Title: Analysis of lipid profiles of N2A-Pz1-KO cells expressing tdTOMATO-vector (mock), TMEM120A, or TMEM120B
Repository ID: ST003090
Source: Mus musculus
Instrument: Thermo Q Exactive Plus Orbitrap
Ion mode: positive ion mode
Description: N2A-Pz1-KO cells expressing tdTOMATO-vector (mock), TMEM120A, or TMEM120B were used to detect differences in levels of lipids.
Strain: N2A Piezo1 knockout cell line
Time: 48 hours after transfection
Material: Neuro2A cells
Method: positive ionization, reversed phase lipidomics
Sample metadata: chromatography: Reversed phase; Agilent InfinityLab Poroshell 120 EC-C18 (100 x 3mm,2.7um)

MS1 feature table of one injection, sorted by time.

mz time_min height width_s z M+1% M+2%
369.3834 12.21 1.1e6 12 1 25 -
422.3599 12.21 1.1e6 8 1 27 -
334.3077 12.21 6.9e5 8 1 16 -
317.2446 12.21 6.4e5 9 - - -
393.3140 12.21 5.2e5 8 1 27 -
388.3779 12.21 5.2e5 12 1 34 -
810.5115 12.21 4.8e5 22 1 53 -
470.3835 12.21 4.3e5 10 1 35 -
295.2628 12.21 3.4e5 12 - - -
565.4056 12.21 3.1e5 18 - - -
780.5742 12.21 2.7e5 15 - - -
352.3205 12.21 2.6e5 13 - - -
492.3653 12.21 2.5e5 8 - - -
1209.2357 12.21 2.0e5 13 - - -
802.5562 12.21 1.9e5 13 - - -
329.2423 12.22 1.5e6 13 1 20 -
776.5792 12.22 1.3e6 16 1 52 10
928.5747 12.22 8.6e5 18 1 46 17
697.6573 12.22 8.2e5 8 1 51 -
747.5163 12.22 7.0e5 15 1 39 -
382.3674 12.22 6.5e5 11 1 29 -
778.5222 12.22 6.0e5 18 1 50 -
876.2897 12.22 5.2e5 21 1 41 -
321.3149 12.22 4.5e5 12 - - -
387.3464 12.22 4.2e5 10 - - -
812.5416 12.22 3.7e5 11 1 43 -
729.5059 12.22 3.5e5 13 1 49 -
818.5899 12.22 3.0e5 21 - - -
798.5613 12.22 2.9e5 16 1 64 -
698.4724 12.22 2.9e5 13 1 49 -
266.1722 12.22 2.6e5 12 - - -
898.2714 12.22 2.5e5 18 - - -
385.3459 12.22 2.2e5 17 - - -
649.6599 12.22 2.1e5 5 - - -
774.4883 12.22 2.0e5 8 - - -
542.5333 12.22 2.0e5 11 - - -
796.2619 12.24 1.3e6 15 1 29 -
744.5141 12.24 9.6e5 11 1 50 -
752.5065 12.24 7.7e5 26 1 50 -
375.1562 12.24 5.5e5 13 1 23 -
774.5635 12.24 3.4e5 13 1 52 -
552.4253 12.24 2.7e5 12 - - -
340.3564 12.24 2.6e5 10 - - -
933.5304 12.24 2.5e5 21 1 49 -
338.3497 12.24 2.2e5 13 - - -
384.3332 12.24 2.0e5 14 - - -
377.3015 12.24 2.0e5 12 - - -
712.5124 12.24 1.9e5 20 - - -
365.3021 12.25 1.6e6 11 1 22 -
854.5380 12.25 1.0e6 34 1 48 16
404.3729 12.25 5.0e5 12 1 35 -
409.3284 12.25 4.0e5 13 1 27 -
850.2502 12.25 3.3e5 11 1 58 -
376.2970 12.25 3.2e5 12 - - -
880.5535 12.25 2.0e5 15 1 56 -
858.2781 12.25 1.9e5 17 - - -
676.4904 12.26 1.3e6 15 1 44 -
530.4412 12.26 1.1e6 15 - - -
504.4406 12.26 5.2e5 17 1 38 -
758.2850 12.26 4.2e5 23 1 31 -
840.5583 12.26 3.8e5 25 1 45 -
516.4255 12.26 3.6e5 15 - - -
420.4042 12.26 3.1e5 11 - - -
659.6080 12.26 2.4e5 7 - - -
437.2870 12.26 2.4e5 14 - - -
355.3202 12.26 2.1e5 14 - - -
390.3209 12.26 2.1e5 18 - - -
748.5478 12.28 1.4e6 12 1 44 10
494.4563 12.28 4.4e5 11 1 41 -
383.3151 12.28 3.9e5 13 1 39 -
365.1354 12.28 3.7e5 15 - - -
831.4982 12.28 3.3e5 18 1 52 -
474.3785 12.28 3.2e5 12 - - -
1223.2509 12.28 2.5e5 8 - - -
1295.2132 12.28 2.4e5 12 - - -
716.2284 12.28 2.2e5 8 - - -
536.4435 12.28 2.0e5 13 - - -
934.6394 12.29 1.6e6 9 1 61 20
826.5430 12.29 7.3e5 13 1 56 -
904.5514 12.29 6.7e5 19 1 48 -
770.5296 12.29 3.5e5 8 1 44 -
548.4646 12.29 2.6e5 7 - - -
766.5227 12.29 2.4e5 23 - - -
367.3566 12.29 2.3e5 13 - - -
800.5791 12.29 2.2e5 16 - - -
560.4517 12.29 2.0e5 13 - - -
384.3831 12.29 2.0e5 17 - - -
698.1891 12.29 1.9e5 8 - - -
664.4906 12.29 1.8e5 8 - - -
843.5138 12.31 4.9e5 16 1 50 -
576.4830 12.31 4.5e5 15 1 37 -
896.2555 12.31 3.8e5 16 1 40 -
720.2335 12.31 3.2e5 10 - - -
939.5949 12.31 2.7e5 8 - - -
793.3234 12.31 2.6e5 21 - - -
345.2784 12.31 2.3e5 10 - - -
467.3727 12.31 2.0e5 11 - - -
326.3414 12.32 5.9e5 12 1 24 -
367.2604 12.32 4.4e5 10 - - -
544.4569 12.32 4.4e5 15 1 38 -
566.4540 12.32 4.2e5 14 1 35 -
821.5317 12.32 3.5e5 13 1 56 -
550.4908 12.32 3.4e5 14 - - -
337.1043 12.32 3.4e5 14 - - -
368.3518 12.32 3.2e5 10 - - -
226.1798 12.32 2.6e5 55 - - -
919.3312 12.32 2.2e5 33 - - -
368.2637 12.32 2.0e5 22 - - -
516.4042 12.32 1.9e5 9 - - -
838.5583 12.33 1.4e6 13 1 54 -
435.3440 12.33 2.6e5 11 - - -
443.3039 12.33 2.0e5 20 - - -
757.4814 12.33 1.8e5 12 - - -
738.5274 12.35 1.2e6 12 - - -
858.5176 12.35 5.4e5 14 - - -
531.4447 12.35 3.8e5 13 - - -
900.5588 12.36 5.0e5 18 1 53 -
379.3177 12.36 4.3e5 12 - - -
743.4826 12.36 3.8e5 11 1 45 -
355.2578 12.36 2.4e5 13 - - -
413.3620 12.36 2.0e5 17 - - -
791.3065 12.38 1.3e6 35 - - -
874.2735 12.38 1.2e6 29 1 37 -
835.5320 12.38 1.1e6 21 - - -
549.4873 12.38 9.9e5 15 - - -
339.3253 12.38 8.2e5 12 1 30 -
430.3887 12.38 4.9e5 15 1 25 -
756.4779 12.38 4.2e5 13 - - -
795.5139 12.38 3.1e5 15 1 44 -
879.4961 12.38 2.3e5 10 1 55 -
621.9733 12.38 1.9e5 76 - - -
857.5141 12.39 1.2e6 12 - - -
721.5008 12.39 2.7e5 13 - - -
773.5330 12.39 2.2e5 19 1 62 -
575.5029 12.40 1.8e6 17 - - -
599.5028 12.40 1.1e6 11 1 35 -
881.5142 12.40 9.1e5 12 1 53 -
859.5331 12.40 8.1e5 12 1 55 -
642.4357 12.40 2.3e5 12 - - -
480.4407 12.40 1.9e5 11 - - -
755.5214 12.40 1.9e5 13 - - -
723.5166 12.40 1.8e5 17 - - -
903.4960 12.40 1.8e5 9 - - -
410.3175 12.42 2.2e5 9 - - -
803.5225 12.43 5.8e5 26 1 34 -
703.9095 12.43 4.5e5 8 2 50 -
1384.8305 12.43 4.4e5 13 1 96 -
714.9003 12.43 2.0e5 6 2 91 -
359.3514 12.43 1.9e5 14 - - -
847.6026 12.44 1.0e6 12 1 43 -
442.3004 12.44 8.9e5 20 - - -
1406.8116 12.44 2.6e5 13 1 74 -
602.4986 12.44 2.0e5 19 - - -
388.3526 12.44 2.0e5 10 - - -
952.5746 12.46 6.6e5 24 - - -
830.5755 12.46 4.7e5 13 1 50 -
782.4932 12.46 2.9e5 17 - - -
655.6338 12.46 2.1e5 6 - - -
957.5302 12.46 2.0e5 24 - - -
338.3048 12.47 1.3e6 18 1 25 -
465.3764 12.47 9.5e5 19 1 21 -
926.5743 12.47 8.0e5 11 1 58 -
576.5063 12.47 7.0e5 16 - - -
373.3783 12.47 4.6e5 11 - - -
369.3358 12.47 2.9e5 29 - - -
931.5306 12.47 2.1e5 9 - - -
274.0916 12.47 1.9e5 13 - - -
760.5115 12.49 1.8e6 15 1 44 8
808.5112 12.49 8.8e5 15 1 64 -
702.5063 12.49 8.7e5 21 1 42 -
523.4717 12.49 8.3e5 15 1 40 -
1181.7510 12.49 6.4e5 12 1 78 27
313.2732 12.49 6.3e5 19 1 20 -
493.4076 12.49 5.6e5 26 - - -
717.5532 12.49 3.7e5 13 1 53 -
785.5146 12.49 3.7e5 13 - - -
762.5639 12.49 2.9e5 13 1 49 -
602.3699 12.49 2.5e5 8 2 83 -
292.1021 12.49 2.2e5 15 - - -
478.3674 12.50 9.5e5 12 1 38 -
591.3790 12.50 7.9e5 5 2 68 -
884.5753 12.50 6.2e5 29 - - -
643.4295 12.50 3.8e5 13 1 35 -
450.3573 12.50 3.3e5 28 - - -
621.4482 12.50 2.0e5 13 - - -
548.5033 12.50 1.9e5 15 - - -
640.5867 12.52 1.1e6 13 1 53 13
771.5139 12.52 8.9e5 14 - - -
610.5761 12.52 7.4e5 13 1 43 -
887.5538 12.52 4.9e5 10 1 33 -
929.5117 12.52 4.1e5 8 1 53 -
792.3099 12.52 3.8e5 35 - - -
890.6553 12.52 2.6e5 6 - - -
755.5552 12.53 8.9e5 15 1 46 -
697.5244 12.53 7.4e5 11 1 41 -
536.5031 12.53 4.1e5 11 - - -
722.4954 12.53 3.4e5 12 1 52 -
1242.8017 12.53 2.7e5 9 - - -
626.2148 12.53 2.2e5 13 - - -
750.5358 12.54 7.8e5 13 1 30 25
705.9261 12.54 7.3e5 10 2 77 -
731.5212 12.54 6.9e5 12 1 47 -
961.3782 12.54 3.7e5 33 - - -
953.5781 12.54 3.3e5 26 - - -
534.4875 12.54 2.3e5 8 - - -
790.5582 12.56 1.6e6 17 - - -
397.3824 12.56 1.2e6 10 - - -
742.5600 12.56 1.1e6 12 1 44 -
786.6303 12.56 5.4e5 14 1 39 -
379.3564 12.56 2.3e5 13 - - -
1410.8458 12.56 1.9e5 6 - - -
802.5195 12.57 1.2e6 22 - - -
834.5272 12.57 8.5e5 14 - - -
599.4275 12.57 5.9e5 11 - - -
393.3333 12.57 3.6e5 10 - - -
856.5090 12.57 1.9e5 11 - - -
817.5772 12.58 2.2e5 18 - - -
765.6105 12.58 2.0e5 9 - - -
353.3408 12.60 1.9e6 12 1 27 14
1227.7562 12.60 1.2e6 11 1 85 31
791.5614 12.60 8.6e5 15 - - -
930.5898 12.60 8.0e5 17 1 45 -
1249.7379 12.60 7.2e5 7 1 57 23
828.5583 12.60 4.1e5 11 1 44 -
804.6100 12.60 3.3e5 23 - - -
758.5805 12.60 3.1e5 13 - - -
416.4093 12.60 2.5e5 12 - - -
833.5132 12.60 2.4e5 11 - - -
647.4638 12.60 2.3e5 14 - - -
911.5642 12.60 2.0e5 8 - - -
804.5388 12.60 1.8e5 30 - - -
630.4461 12.61 7.1e5 12 1 44 -
884.5304 12.61 4.4e5 25 - - -
628.4564 12.61 4.3e5 12 1 55 -
398.3857 12.61 3.8e5 14 - - -
445.3671 12.61 2.9e5 16 - - -
713.5095 12.61 2.3e5 9 - - -
600.4308 12.61 2.3e5 13 - - -
1226.8064 12.61 2.1e5 12 1 88 -
614.3818 12.61 2.0e5 9 - - -
431.1782 12.63 9.8e5 11 1 32 -
461.3983 12.63 9.6e5 12 1 38 -
433.3303 12.63 9.5e5 18 - - -
552.4979 12.63 6.3e5 11 - - -
399.3463 12.63 5.3e5 16 1 29 35
487.3752 12.63 4.9e5 11 1 42 -
748.5107 12.63 3.1e5 13 1 45 -
321.2784 12.63 3.1e5 18 - - -
819.5117 12.63 2.8e5 14 1 51 -
510.4511 12.63 2.7e5 13 - - -
678.4820 12.63 2.6e5 13 1 55 -
706.9290 12.63 2.2e5 13 - - -
737.4228 12.63 2.2e5 14 - - -
935.5461 12.63 2.2e5 16 - - -
443.3875 12.63 2.1e5 14 - - -
666.6024 12.64 1.4e6 14 1 55 10
664.4904 12.64 1.2e6 15 1 43 -
738.5632 12.64 1.1e6 14 1 44 13
716.5211 12.64 6.0e5 22 1 55 -
840.5224 12.64 3.8e5 19 - - -
395.3990 12.64 3.7e5 12 - - -
954.5900 12.64 3.7e5 24 1 52 -
636.5918 12.64 3.4e5 14 1 51 -
821.5527 12.64 2.6e5 13 - - -
669.4460 12.64 2.0e5 10 - - -
383.3302 12.65 7.4e5 12 1 29 -
845.5525 12.65 7.3e5 12 1 52 -
759.5435 12.65 2.6e5 12 1 72 -
829.5390 12.65 2.5e5 23 - - -
699.9263 12.65 2.2e5 4 - - -
538.4825 12.65 2.1e5 8 - - -
721.5198 12.65 1.9e5 9 - - -
867.5344 12.65 1.8e5 4 - - -
614.8833 12.65 1.8e5 7 - - -
523.6000 12.67 1.6e6 13 1 21 -
723.5398 12.67 1.5e6 9 - - -
739.5257 12.67 6.6e5 13 - - -
867.5770 12.67 2.8e5 17 - - -
553.5013 12.67 2.8e5 10 - - -
585.5234 12.67 2.6e5 12 - - -
883.5299 12.68 6.8e5 18 - - -
862.5513 12.68 5.4e5 17 - - -
840.5737 12.68 3.4e5 22 1 56 -
566.5137 12.68 3.0e5 11 - - -
388.3204 12.68 2.5e5 13 - - -
862.6519 12.68 1.9e5 13 - - -
634.4798 12.70 1.6e6 14 - - -
810.5262 12.70 1.3e6 30 1 55 -
601.5184 12.70 1.3e6 18 1 41 -
758.5403 12.70 1.0e6 13 - - -
808.5590 12.70 8.3e5 15 1 21 -
839.5466 12.70 7.7e5 18 - - -
740.5432 12.70 5.5e5 12 - - -
434.3338 12.70 3.0e5 20 - - -
723.5164 12.70 2.3e5 10 - - -
273.2571 12.70 2.2e5 7 - - -
832.5085 12.70 2.0e5 11 - - -
745.4976 12.70 1.9e5 5 - - -
624.5918 12.70 1.9e5 14 - - -
566.4174 12.71 1.0e6 12 1 36 -
435.3592 12.71 7.0e5 11 1 27 -
724.5436 12.71 5.5e5 11 - - -
828.5354 12.71 5.2e5 18 - - -
314.3048 12.71 2.7e5 14 - - -
654.6021 12.71 2.7e5 15 - - -
589.5184 12.71 2.2e5 13 - - -
387.3937 12.71 2.0e5 7 - - -
820.2264 12.71 1.8e5 9 - - -
868.5898 12.72 1.4e6 27 - - -
786.5268 12.72 1.3e6 21 1 46 -
888.5938 12.72 4.6e5 10 - - -
893.5501 12.72 3.3e5 8 - - -
347.2938 12.72 2.7e5 9 - - -
916.5895 12.72 2.7e5 14 - - -
488.4303 12.72 2.0e5 9 - - -
957.6089 12.72 1.9e5 8 - - -
364.3204 12.74 1.6e6 10 1 22 -
861.5485 12.74 8.3e5 20 - - -
536.4796 12.74 7.4e5 10 1 37 -
390.3935 12.74 6.9e5 10 1 25 -
635.4832 12.74 5.8e5 16 - - -
677.5593 12.74 4.2e5 11 1 49 -
268.2994 12.74 3.1e5 25 - - -
532.4718 12.74 2.8e5 17 - - -
794.5320 12.74 2.5e5 10 - - -
823.2959 12.74 2.5e5 20 - - -
823.5463 12.74 2.0e5 15 - - -
871.5683 12.75 1.5e6 14 1 53 21
728.5220 12.75 1.0e6 15 1 40 -
1065.7030 12.75 8.1e5 11 1 57 -
708.5524 12.75 6.0e5 13 1 47 -
522.4640 12.75 5.8e5 11 - - -
611.5388 12.75 4.3e5 14 - - -
1087.6848 12.75 4.1e5 8 - - -
1265.2980 12.75 2.9e5 18 - - -
741.5443 12.75 2.7e5 25 - - -
568.3572 12.75 2.4e5 8 - - -
774.5266 12.75 2.4e5 19 - - -
395.3490 12.75 2.3e5 7 - - -
502.4098 12.75 2.0e5 17 - - -
908.5838 12.75 2.0e5 9 - - -
778.5950 12.75 1.9e5 15 - - -
751.5663 12.77 1.2e6 12 1 23 -
373.3670 12.77 6.1e5 10 - - -
1135.7082 12.77 3.6e5 12 1 94 -
738.6461 12.77 3.0e5 11 - - -
743.5400 12.77 2.7e5 10 - - -
840.5947 12.77 2.6e5 29 - - -
385.4145 12.77 2.1e5 9 - - -
344.2941 12.77 2.1e5 9 - - -
501.3892 12.77 2.0e5 7 - - -
784.5089 12.78 1.9e6 14 1 45 -
869.5931 12.78 6.9e5 27 1 28 -
1626.0863 12.78 4.0e5 8 1 54 -
829.5821 12.78 3.2e5 9 - - -
889.5970 12.78 2.6e5 9 - - -
746.5318 12.78 2.3e5 25 - - -
591.9465 12.78 2.1e5 93 - - -
566.9120 12.78 1.9e5 67 - - -
738.4903 12.78 1.9e5 19 - - -
771.5135 12.79 1.4e6 11 1 46 12
711.5403 12.79 4.1e5 12 - - -
956.6055 12.79 3.2e5 20 - - -
791.6256 12.79 2.9e5 15 1 73 -
805.6419 12.79 2.8e5 12 - - -
1088.6881 12.79 2.7e5 9 - - -
1024.6765 12.79 2.4e5 5 - - -
323.2939 12.79 2.2e5 9 - - -
423.3616 12.79 2.0e5 17 - - -
685.5500 12.81 9.4e5 14 1 43 -
690.5062 12.81 7.6e5 19 1 38 -
692.6179 12.81 7.5e5 14 - - -
520.3991 12.81 4.7e5 10 1 31 -
1408.0352 12.81 2.8e5 7 1 90 -
933.5454 12.81 2.6e5 13 1 57 -
705.4923 12.81 2.4e5 8 - - -
1749.1019 12.81 2.3e5 9 - - -
1067.7091 12.81 2.1e5 10 - - -
908.6208 12.81 2.0e5 7 - - -
680.6177 12.81 1.9e5 7 - - -
783.5472 12.82 4.0e5 23 - - -
652.4477 12.82 3.0e5 12 - - -
1727.1199 12.82 2.2e5 9 - - -
871.6292 12.82 2.1e5 7 - - -
801.5504 12.84 1.1e6 11 1 56 -
883.5987 12.84 8.3e5 13 1 28 -
795.5564 12.84 6.9e5 17 - - -
651.5337 12.84 4.8e5 13 1 54 -
821.5717 12.84 4.5e5 17 - - -
1625.0834 12.84 3.9e5 13 - - -
704.4957 12.84 3.9e5 10 1 42 -
1772.0998 12.84 3.6e5 12 1 94 -
764.5075 12.84 3.4e5 22 - - -
806.5894 12.84 3.0e5 17 - - -
719.5681 12.84 2.4e5 13 - - -
800.5912 12.84 2.3e5 11 - - -
722.5321 12.84 1.8e5 6 - - -
764.5788 12.85 1.6e6 12 1 42 -
910.5999 12.85 1.5e6 18 - - -
366.3725 12.85 1.1e6 12 1 23 -
